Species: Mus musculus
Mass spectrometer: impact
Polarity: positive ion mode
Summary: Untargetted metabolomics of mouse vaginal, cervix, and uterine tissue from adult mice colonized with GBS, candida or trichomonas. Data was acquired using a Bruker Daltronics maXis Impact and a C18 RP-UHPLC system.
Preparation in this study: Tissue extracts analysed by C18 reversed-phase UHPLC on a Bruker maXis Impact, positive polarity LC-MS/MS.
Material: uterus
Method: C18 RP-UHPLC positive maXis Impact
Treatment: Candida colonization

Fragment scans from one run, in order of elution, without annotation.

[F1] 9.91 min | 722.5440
peak_list = {722.545: 100, 720.987: 4, 720.581: 1, 720.487: 9, 720.417: 1, 719.986: 21, 719.862: 1, 719.483: 26, 655.481: 1, 605.540: 1, 540.473: 1, 226.948: 3, 184.070: 9, 158.962: 1, 90.977: 1}

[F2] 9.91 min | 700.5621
peak_list = {697.646: 3, 683.552: 3, 682.550: 9, 521.503: 7, 520.501: 18, 504.504: 3, 503.497: 3, 502.490: 7, 490.490: 4, 312.293: 6, 311.289: 8, 283.275: 2, 282.275: 15, 266.274: 3, 265.267: 23, 264.264: 100, 252.264: 10, 226.947: 8, 184.069: 6, 158.962: 3}

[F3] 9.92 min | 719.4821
peak_list = {719.481: 100, 717.774: 3, 717.466: 15, 717.136: 9, 716.792: 5, 716.653: 3, 716.445: 4, 693.464: 4, 577.509: 5, 320.855: 3, 226.947: 10, 203.054: 3, 185.077: 3, 184.069: 28, 164.011: 3, 158.963: 3, 157.124: 3}

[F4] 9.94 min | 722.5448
peak_list = {722.546: 100, 720.990: 11, 720.673: 2, 720.573: 3, 720.484: 33, 720.168: 3, 719.985: 71, 719.676: 2, 719.484: 70, 718.773: 2, 663.759: 3, 663.431: 3, 655.481: 5, 540.468: 4, 397.265: 2, 243.935: 2, 226.942: 6, 216.920: 4, 185.074: 3, 184.071: 29, 158.959: 4, 148.994: 3, 107.963: 2}

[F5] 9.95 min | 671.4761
peak_list = {671.477: 100, 669.462: 6, 668.444: 4, 653.665: 4, 649.749: 4, 649.423: 10, 649.096: 8, 648.757: 13, 389.219: 5, 339.288: 5, 335.207: 4, 333.199: 8, 265.960: 10, 226.948: 15, 158.960: 7}

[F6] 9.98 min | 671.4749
peak_list = {671.475: 100, 669.956: 11, 669.468: 8, 669.413: 5, 668.776: 4, 668.444: 5, 649.425: 6, 649.091: 12, 648.749: 12, 333.196: 7, 311.288: 4, 265.956: 9, 226.948: 12, 197.972: 5, 158.963: 9, 119.083: 4}

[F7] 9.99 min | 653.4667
peak_list = {653.466: 100, 650.426: 4, 650.103: 3, 649.768: 3, 634.750: 2, 634.422: 5, 634.082: 4, 373.234: 4, 337.271: 3, 318.206: 2, 317.201: 18, 243.936: 3, 226.944: 5, 216.919: 3, 158.961: 5, 90.974: 2}

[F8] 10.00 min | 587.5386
peak_list = {587.538: 100, 585.719: 24, 585.475: 3, 585.388: 26, 585.239: 3, 558.006: 4, 226.948: 7, 216.922: 9, 158.958: 4}

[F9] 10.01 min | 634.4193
peak_list = {634.417: 100, 632.406: 3, 631.661: 4, 631.409: 3, 575.329: 3, 362.919: 6, 227.955: 3, 226.948: 65, 216.917: 3, 158.962: 34, 129.987: 5, 90.976: 23}

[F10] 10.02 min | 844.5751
peak_list = {844.570: 100, 842.564: 2, 841.185: 2, 821.859: 2, 820.187: 2, 819.852: 2, 621.409: 2, 243.940: 2, 226.947: 4, 216.917: 2, 184.070: 6}

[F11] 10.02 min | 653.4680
peak_list = {653.466: 100, 651.089: 9, 650.747: 6, 650.432: 16, 650.098: 5, 649.759: 5, 634.760: 7, 634.424: 18, 634.081: 5, 373.232: 10, 317.202: 19, 252.873: 9, 243.937: 5, 226.948: 25, 158.963: 16, 90.975: 7}

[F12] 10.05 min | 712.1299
peak_list = {712.132: 100, 652.447: 14, 573.478: 18, 528.468: 14, 312.292: 10, 311.291: 36, 265.959: 9, 226.947: 15, 218.920: 10, 216.918: 14, 158.959: 12}

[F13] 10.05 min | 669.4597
peak_list = {669.458: 100, 667.928: 5, 666.745: 2, 666.629: 2, 666.447: 4, 666.206: 5, 649.423: 2, 649.095: 3, 648.761: 4, 622.019: 3, 362.923: 2, 311.290: 7, 265.958: 3, 226.947: 27, 216.920: 2, 158.962: 12, 129.986: 4, 90.976: 4}

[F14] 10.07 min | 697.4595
peak_list = {697.461: 88, 679.419: 4, 620.517: 6, 577.506: 5, 520.502: 4, 313.288: 4, 312.292: 25, 311.290: 100, 311.255: 5, 264.266: 5, 226.947: 25, 218.914: 8, 184.069: 6, 158.962: 9}

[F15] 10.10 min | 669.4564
peak_list = {669.458: 100, 667.922: 2, 667.762: 2, 666.449: 2, 648.761: 2, 622.026: 2, 311.290: 6, 265.958: 4, 226.947: 22, 216.921: 1, 197.977: 1, 158.961: 9, 129.987: 2, 90.976: 3}

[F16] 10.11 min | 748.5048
peak_list = {748.502: 100, 746.827: 26, 746.492: 45, 746.157: 24, 745.562: 3, 745.467: 6, 730.439: 3, 604.526: 5, 361.258: 5, 226.946: 11, 216.922: 5, 200.947: 7, 184.070: 30}

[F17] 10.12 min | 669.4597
peak_list = {669.457: 100, 667.915: 3, 667.651: 2, 666.635: 2, 666.454: 3, 666.201: 4, 648.764: 2, 362.919: 2, 333.208: 2, 312.298: 3, 311.288: 6, 226.947: 19, 158.961: 9, 129.986: 3, 90.976: 7}

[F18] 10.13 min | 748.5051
peak_list = {748.503: 100, 746.823: 27, 746.641: 3, 746.486: 48, 746.151: 38, 745.958: 4, 745.466: 4, 691.446: 4, 361.266: 12, 226.947: 9, 216.919: 9, 200.951: 5, 184.069: 22, 158.961: 4}

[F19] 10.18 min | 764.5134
peak_list = {764.514: 3, 762.159: 3, 761.836: 5, 761.493: 10, 761.165: 11, 760.834: 11, 626.505: 3, 625.504: 12, 624.498: 54, 623.496: 100, 385.268: 4, 354.279: 5, 313.266: 5, 282.280: 3, 239.232: 6, 226.946: 12, 216.921: 3, 201.163: 3, 184.071: 9, 164.006: 4, 158.963: 3, 157.098: 3, 145.100: 4, 131.085: 3, 109.100: 4, 105.069: 3, 95.085: 4, 81.073: 3}

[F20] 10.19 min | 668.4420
peak_list = {668.443: 100, 666.451: 8, 666.210: 5, 665.955: 7, 312.293: 5, 311.288: 16, 226.949: 46, 158.961: 25, 90.976: 9}

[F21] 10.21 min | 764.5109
peak_list = {761.835: 3, 761.498: 7, 761.161: 8, 760.825: 4, 625.502: 13, 624.498: 50, 623.496: 100, 385.267: 3, 354.272: 4, 313.270: 4, 239.234: 6, 226.947: 5, 184.071: 4, 159.113: 3, 145.099: 2, 133.100: 2, 131.084: 4, 109.100: 2, 95.085: 2, 91.055: 2, 81.071: 3}

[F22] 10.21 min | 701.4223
peak_list = {701.425: 100, 699.500: 17, 698.989: 13, 698.483: 19, 698.127: 4, 697.789: 11, 697.448: 3, 682.785: 6, 631.485: 11, 624.383: 3, 362.923: 8, 312.295: 6, 311.291: 7, 294.931: 6, 265.957: 4, 227.950: 4, 226.947: 50, 184.070: 5, 158.960: 12, 146.977: 6, 90.976: 3}

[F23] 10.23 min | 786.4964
peak_list = {786.494: 71, 784.840: 4, 784.568: 4, 784.484: 6, 761.163: 5, 745.462: 6, 744.454: 26, 743.456: 44, 731.810: 3, 663.486: 5, 649.507: 5, 647.485: 11, 646.479: 33, 645.476: 100, 625.506: 4, 624.500: 17, 623.497: 27, 487.211: 7, 433.223: 4, 415.218: 11, 226.950: 6, 216.921: 3, 184.070: 25, 182.017: 4, 164.006: 67, 146.980: 4, 145.998: 5, 120.965: 28}

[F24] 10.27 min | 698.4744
peak_list = {698.478: 100, 696.642: 17, 682.935: 3, 679.168: 3, 362.925: 4, 312.291: 13, 311.289: 63, 226.947: 30, 158.961: 8}

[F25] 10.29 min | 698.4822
peak_list = {698.480: 100, 696.643: 15, 696.581: 3, 695.431: 3, 362.914: 4, 312.293: 9, 312.261: 2, 311.290: 54, 294.934: 3, 226.947: 26, 158.961: 8, 146.980: 2, 90.978: 4}

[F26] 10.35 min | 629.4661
peak_list = {629.466: 100, 559.477: 7, 558.475: 14, 453.281: 4, 373.232: 10, 318.212: 7, 317.208: 13, 265.961: 6, 226.947: 12, 218.917: 5, 158.961: 17, 90.977: 4}

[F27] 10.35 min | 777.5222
peak_list = {777.523: 100, 775.824: 6, 775.497: 16, 775.175: 10, 774.850: 7, 593.443: 11, 336.921: 6, 265.955: 8, 226.947: 10, 216.920: 9, 184.068: 33, 158.963: 5}

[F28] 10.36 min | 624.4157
peak_list = {624.412: 4, 622.020: 100, 558.010: 4, 539.999: 11, 477.983: 3, 475.987: 2, 393.964: 2}

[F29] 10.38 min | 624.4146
peak_list = {624.416: 4, 622.020: 100, 558.008: 4, 539.997: 10, 477.981: 5}

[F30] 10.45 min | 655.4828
peak_list = {655.484: 100, 653.759: 3, 653.426: 2, 653.089: 3, 373.231: 13, 318.205: 6, 317.204: 25, 226.950: 4, 216.917: 3, 158.962: 5, 90.976: 3}

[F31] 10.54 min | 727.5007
peak_list = {727.501: 100, 725.466: 3, 725.426: 3, 724.237: 3, 648.541: 3, 226.947: 8, 216.921: 3, 158.961: 3, 148.996: 3}

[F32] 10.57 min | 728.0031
peak_list = {728.002: 100, 726.491: 4, 707.143: 5, 706.802: 3, 685.444: 3, 265.954: 4, 252.872: 3, 226.948: 9, 218.915: 3, 216.918: 8, 158.964: 4}

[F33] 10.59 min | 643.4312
peak_list = {643.430: 100, 641.353: 5, 265.962: 7, 226.949: 8, 216.922: 6}

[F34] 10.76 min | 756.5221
peak_list = {756.521: 100, 362.919: 5, 352.888: 10, 265.956: 9, 243.938: 5, 226.947: 42, 218.917: 4, 216.919: 11, 184.070: 7, 158.962: 7}

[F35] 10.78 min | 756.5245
peak_list = {756.522: 100, 736.975: 3, 711.463: 3, 420.883: 4, 352.892: 7, 265.958: 5, 226.948: 21, 216.919: 7, 184.070: 6, 158.960: 7, 129.991: 3, 90.974: 4}

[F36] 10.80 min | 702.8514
peak_list = {700.703: 6, 700.457: 3, 678.128: 4, 677.795: 6, 677.449: 6, 646.366: 4, 645.363: 4, 430.908: 5, 362.921: 15, 294.934: 8, 265.957: 10, 227.956: 3, 226.948: 100, 184.068: 3, 158.961: 21, 129.985: 6, 90.977: 9}

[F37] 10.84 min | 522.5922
peak_list = {522.592: 100, 520.573: 1, 520.505: 1, 283.276: 1, 282.276: 6, 270.313: 3, 265.268: 6, 264.266: 32, 256.259: 1, 253.265: 1, 252.266: 5, 184.884: 1, 158.962: 1}

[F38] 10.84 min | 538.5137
peak_list = {520.502: 4, 283.278: 4, 282.275: 15, 265.268: 18, 264.265: 100, 253.268: 3, 252.265: 12, 129.986: 2}

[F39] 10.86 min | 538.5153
peak_list = {520.503: 3, 283.279: 3, 282.275: 17, 266.271: 2, 265.269: 19, 264.265: 100, 253.268: 2, 252.265: 13}

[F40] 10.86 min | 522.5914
peak_list = {522.592: 100, 520.506: 2, 283.279: 2, 282.276: 7, 270.312: 3, 266.276: 1, 265.268: 7, 264.265: 40, 256.263: 1, 253.267: 1, 252.266: 5}

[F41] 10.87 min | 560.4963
peak_list = {560.496: 100, 557.425: 3, 218.914: 3, 158.961: 5, 90.977: 5}

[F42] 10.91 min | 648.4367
peak_list = {648.437: 100, 265.962: 3, 243.938: 2, 226.951: 6, 158.963: 9, 129.987: 4}

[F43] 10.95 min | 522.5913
peak_list = {522.593: 100, 520.586: 1, 282.275: 1, 270.312: 1, 265.266: 2, 264.265: 13, 252.265: 2, 158.964: 1, 90.975: 1}

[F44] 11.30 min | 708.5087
peak_list = {665.447: 8, 664.460: 39, 663.447: 79, 609.399: 10, 608.389: 38, 607.388: 88, 607.288: 5, 553.334: 8, 552.325: 36, 551.325: 100, 551.227: 4, 496.266: 22, 495.263: 56, 439.200: 13, 311.291: 6, 265.957: 13, 228.957: 5, 226.948: 9, 158.965: 6, 129.989: 7, 90.980: 4}

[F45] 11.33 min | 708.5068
peak_list = {706.470: 5, 665.451: 8, 664.452: 38, 663.451: 67, 609.396: 8, 608.391: 41, 607.388: 100, 553.330: 6, 552.324: 38, 551.325: 93, 496.270: 28, 495.261: 65, 439.196: 7, 311.291: 8, 226.951: 7, 158.961: 7}

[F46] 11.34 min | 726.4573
peak_list = {687.438: 10, 686.435: 47, 685.431: 100}

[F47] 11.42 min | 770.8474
peak_list = {728.460: 5, 727.468: 12, 629.483: 4, 626.520: 12, 498.904: 3, 487.221: 2, 431.911: 2, 430.913: 15, 385.274: 5, 362.924: 26, 294.935: 7, 265.961: 11, 228.949: 2, 227.951: 4, 226.949: 100, 164.009: 6, 158.962: 20, 129.987: 4, 90.978: 4}

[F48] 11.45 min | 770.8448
peak_list = {728.464: 3, 727.456: 8, 629.488: 4, 627.524: 3, 626.521: 4, 430.909: 8, 385.273: 5, 362.922: 18, 294.936: 8, 279.263: 2, 265.960: 7, 226.949: 100, 226.903: 2, 164.007: 5, 158.963: 19, 129.986: 3, 90.978: 6}

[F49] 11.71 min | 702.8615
peak_list = {430.910: 7, 362.924: 15, 294.936: 8, 265.962: 5, 227.951: 4, 226.949: 100, 158.963: 26, 129.986: 4, 90.977: 10}

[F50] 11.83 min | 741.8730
peak_list = {721.826: 7, 721.152: 6, 600.502: 7, 599.508: 13, 469.921: 6, 430.915: 6, 401.935: 13, 362.922: 16, 333.943: 7, 313.272: 10, 294.935: 7, 266.965: 5, 265.961: 100, 265.924: 5, 226.950: 83, 197.974: 7, 158.963: 26, 129.987: 21}

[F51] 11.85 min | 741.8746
peak_list = {721.155: 6, 600.490: 6, 599.496: 12, 430.916: 5, 401.934: 5, 362.925: 15, 294.936: 5, 266.963: 4, 265.961: 97, 227.957: 4, 226.950: 100, 200.954: 5, 197.972: 10, 158.964: 24, 129.986: 24, 90.978: 6}

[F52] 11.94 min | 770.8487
peak_list = {727.468: 5, 626.523: 2, 498.898: 3, 430.911: 14, 401.931: 2, 385.269: 2, 363.927: 3, 362.924: 27, 294.935: 7, 265.960: 7, 227.952: 4, 226.950: 100, 164.005: 2, 158.963: 23, 129.986: 2, 90.977: 6}

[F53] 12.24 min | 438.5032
peak_list = {438.504: 100, 288.924: 3, 242.283: 3, 220.932: 10, 214.250: 5, 184.070: 7, 158.964: 5, 90.977: 15}

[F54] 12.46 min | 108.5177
peak_list = {100.937: 7, 99.948: 100, 97.953: 10, 96.012: 20, 90.949: 70, 87.007: 38, 81.940: 7, 72.939: 54}
